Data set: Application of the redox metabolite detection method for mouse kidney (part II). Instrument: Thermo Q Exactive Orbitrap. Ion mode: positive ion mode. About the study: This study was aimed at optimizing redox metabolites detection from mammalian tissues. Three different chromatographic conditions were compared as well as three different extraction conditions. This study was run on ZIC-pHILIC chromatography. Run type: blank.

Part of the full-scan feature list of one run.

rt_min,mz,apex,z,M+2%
13.31,262.143,3.1e4,-,-
13.31,332.999,3.0e4,-,-
13.31,173.165,3.0e4,-,-
13.31,183.168,2.9e4,-,-
13.31,189.123,2.8e4,-,-
13.31,121.101,2.8e4,-,-
13.31,137.096,2.5e4,-,-
13.31,412.850,2.2e4,-,-
13.34,290.884,2.8e4,-,-
13.34,133.097,2.8e4,-,-
13.34,437.345,2.0e4,-,-
13.38,492.404,3.1e4,-,-
13.38,166.097,2.7e4,-,-
13.38,131.162,2.5e4,-,-
13.38,379.901,2.4e4,-,-
13.38,191.111,2.1e4,-,-
13.42,290.268,3.4e4,-,-
13.42,174.112,2.9e4,-,-
13.42,263.910,2.9e4,-,-
13.42,323.909,2.1e4,-,-
13.42,114.955,1.9e4,-,-
13.45,409.183,3.3e4,-,-
13.45,185.154,3.3e4,-,-
13.45,414.849,3.0e4,-,-
13.45,371.101,2.7e4,-,-
13.45,424.864,2.6e4,-,-
13.45,124.040,2.5e4,-,-
13.45,236.164,2.3e4,-,-
13.49,439.220,3.2e4,-,-
13.49,322.295,3.0e4,-,-
13.49,121.065,2.6e4,-,-
13.49,285.200,2.6e4,-,-
13.53,453.903,2.9e4,-,-
13.53,324.859,2.3e4,-,-
13.53,123.080,2.2e4,-,-
13.56,545.461,3.1e4,-,-
13.56,262.143,2.9e4,-,-
13.56,402.883,2.5e4,-,-
13.56,550.217,2.5e4,-,-
13.56,203.955,2.4e4,-,-
13.60,256.175,2.9e4,-,-
13.60,184.133,2.7e4,-,-
13.60,252.123,2.5e4,-,-
13.63,102.091,3.1e4,-,-
13.63,300.201,2.9e4,-,-
13.63,165.091,2.9e4,-,-
13.63,157.086,2.6e4,-,-
13.67,268.103,3.0e4,-,-
13.67,371.101,2.8e4,-,-
13.67,203.143,2.8e4,-,-
13.67,199.123,2.8e4,-,-
13.67,332.005,2.7e4,-,-
13.67,202.144,2.5e4,-,-
13.67,224.185,2.3e4,-,-
13.71,521.381,3.3e4,-,-
13.71,180.102,3.1e4,-,-
13.71,121.040,2.3e4,-,-
13.71,173.128,2.3e4,-,-
13.71,535.264,2.3e4,-,-
13.71,343.295,2.0e4,-,-
13.74,139.075,3.2e4,-,-
13.74,170.925,3.0e4,-,-
13.74,196.967,2.7e4,-,-
13.74,220.182,2.5e4,-,-
13.74,302.880,2.4e4,-,-
13.74,262.165,2.3e4,-,-
13.74,125.107,2.3e4,-,-
13.74,191.128,2.0e4,-,-
13.78,130.086,3.3e4,-,-
13.78,131.162,3.1e4,-,-
13.78,116.107,2.9e4,-,-
13.78,362.898,2.9e4,-,-
13.78,191.111,2.8e4,-,-
13.78,218.949,2.6e4,-,-
13.78,117.102,2.2e4,-,-
13.78,173.153,2.1e4,-,-
13.82,168.138,2.7e4,-,-
13.82,242.914,2.6e4,-,-
13.85,98.984,3.3e4,-,-
13.85,292.908,3.1e4,-,-
13.85,164.930,2.9e4,-,-
13.85,172.958,2.7e4,-,-
13.85,492.404,2.7e4,-,-
13.85,103.955,2.6e4,-,-
13.85,260.149,2.5e4,-,-
13.93,493.349,3.1e4,-,-
13.93,268.103,2.8e4,-,-
13.93,404.858,2.5e4,-,-
13.93,360.362,2.2e4,-,-
13.93,126.091,1.9e4,-,-
13.96,402.882,2.9e4,-,-
13.96,165.091,2.8e4,-,-
13.96,456.844,2.7e4,-,-
13.96,188.941,2.4e4,-,-
13.96,112.112,2.2e4,-,-
13.96,173.117,2.0e4,-,-
14.00,545.460,3.2e4,-,-
14.00,414.849,3.2e4,-,-
14.00,280.898,3.1e4,-,-
14.00,203.955,3.0e4,-,-
